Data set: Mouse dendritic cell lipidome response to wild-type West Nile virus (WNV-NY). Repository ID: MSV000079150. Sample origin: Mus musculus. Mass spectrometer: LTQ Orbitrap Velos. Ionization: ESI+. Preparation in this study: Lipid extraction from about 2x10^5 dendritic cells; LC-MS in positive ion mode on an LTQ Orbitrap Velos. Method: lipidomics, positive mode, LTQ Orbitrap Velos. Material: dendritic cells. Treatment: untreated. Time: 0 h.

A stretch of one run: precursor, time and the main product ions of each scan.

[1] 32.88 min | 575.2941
95.0867, 9
97.1029, 4
109.1021, 5
121.1023, 4
125.0978, 4
133.1011, 4
135.1175, 5
147.1201, 4
149.1341, 6
170.1207, 4
174.1512, 6
219.9232, 3
233.8018, 3
247.2457, 6
265.2559, 8
277.2556, 6
279.2343, 5
282.2820, 34
293.2671, 100
293.7685, 62
294.2579, 7
294.2844, 54
302.2726, 48
302.7727, 27
303.2749, 9
311.3094, 21
384.3516, 4
396.7062, 3
433.9041, 33
434.4057, 26
434.9044, 6
442.9122, 6
540.4866, 7
558.4645, 8
558.5405, 34
575.3006, 18

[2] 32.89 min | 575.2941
278.2093, 2
282.2680, 6
294.2939, 10
296.3390, 2
311.3586, 3
390.4160, 2
434.1849, 100
435.0578, 45
443.7340, 3
475.4426, 12
477.4971, 4
519.3541, 2
539.5285, 2
540.5334, 6
557.5081, 22
558.5664, 57

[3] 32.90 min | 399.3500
101.0966, 12
111.1235, 10
143.0117, 15
161.0646, 38
184.2217, 12
199.0747, 100
213.0570, 19
225.0582, 11
242.0699, 13
299.1623, 27
326.6993, 11
326.7251, 10
357.2150, 13
381.3132, 14
396.4782, 12

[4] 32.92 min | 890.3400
117.0106, 6
120.0223, 14
138.0326, 8
147.0217, 16
147.1179, 8
159.0816, 8
165.0325, 15
206.0596, 38
215.1447, 15
241.1971, 20
243.1780, 6
252.0203, 9
262.1126, 5
271.2086, 25
279.1177, 15
297.1295, 8
321.0329, 8
361.0974, 13
377.0954, 17
390.2638, 5
402.1271, 75
417.1611, 28
418.1224, 70
458.1897, 47
474.1850, 100
566.2964, 5
589.9943, 4
614.0454, 5
618.7170, 5
642.7064, 5
659.4053, 6
866.2205, 4

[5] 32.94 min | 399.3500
199.0162, 7
227.1622, 2
255.2373, 5
299.2090, 68
325.2263, 2
327.2895, 4
336.3401, 4
339.1902, 3
353.4031, 2
381.3948, 100
382.4230, 5

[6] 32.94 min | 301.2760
158.0544, 7
161.1199, 100
170.1253, 92
179.1293, 14
240.2345, 79

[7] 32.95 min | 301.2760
139.0815, 2
161.1454, 2
175.1566, 7
189.2408, 5
203.2350, 3
205.0848, 2
213.1884, 4
219.1662, 3
227.0078, 6
229.1824, 13
231.2836, 7
240.2674, 27
241.2144, 4
245.1687, 4
253.2510, 4
255.1110, 4
259.2352, 4
265.3173, 3
269.3090, 4
283.3212, 100
284.0636, 9

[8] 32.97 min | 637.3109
337.0269, 5
393.0905, 15
469.1229, 3
525.1852, 32
581.2491, 100
637.3111, 17

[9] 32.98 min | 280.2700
95.0866, 2
97.1022, 1
100.0769, 1
109.1024, 2
114.0926, 1
121.1026, 1
123.1182, 1
128.1083, 1
133.1028, 1
135.1183, 1
137.1341, 1
142.1241, 1
147.1185, 1
149.1340, 1
151.1496, 1
156.1400, 1
161.1342, 1
163.1499, 1
165.1655, 1
170.1557, 1
175.1500, 1
179.1812, 1
184.1716, 1
189.1656, 1
198.1875, 1
221.2286, 1
245.2292, 11
263.2398, 17
280.2667, 100

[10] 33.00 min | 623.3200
239.0602, 5
245.0218, 4
279.1420, 6
280.1124, 4
295.1191, 5
296.1819, 4
321.1389, 4
322.1229, 4
336.2232, 4
351.2097, 5
352.1818, 8
377.1330, 11
378.1535, 11
379.1088, 4
417.2375, 11
433.2191, 66
434.1833, 100
435.1904, 29
453.2744, 4
454.1677, 8
509.2346, 6
510.2194, 22
511.2348, 16
565.2850, 4
566.3428, 30
567.3275, 37

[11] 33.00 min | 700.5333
95.0866, 11
97.0658, 4
97.1023, 15
100.0768, 6
107.0869, 3
109.1023, 8
111.0815, 6
111.1180, 12
114.0926, 11
121.1025, 8
123.1181, 5
125.0974, 6
125.1339, 4
128.1082, 9
135.1183, 11
137.1340, 3
139.1130, 3
142.1242, 6
149.1341, 11
153.1288, 4
156.1404, 6
163.1499, 8
167.1448, 3
170.1560, 3
177.1659, 4
181.0278, 28
184.1711, 3
198.1870, 3
212.2040, 3
226.2188, 3
239.2392, 4
247.2447, 30
265.2555, 33
282.2821, 100
283.2655, 3
419.2607, 61

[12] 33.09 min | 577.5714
95.0864, 100
109.1019, 95
121.1027, 59
135.1188, 64
229.2669, 40
233.2305, 33
331.0919, 35
368.2108, 43
408.3690, 38
453.0149, 39
523.3118, 46
525.0879, 37
554.5056, 41
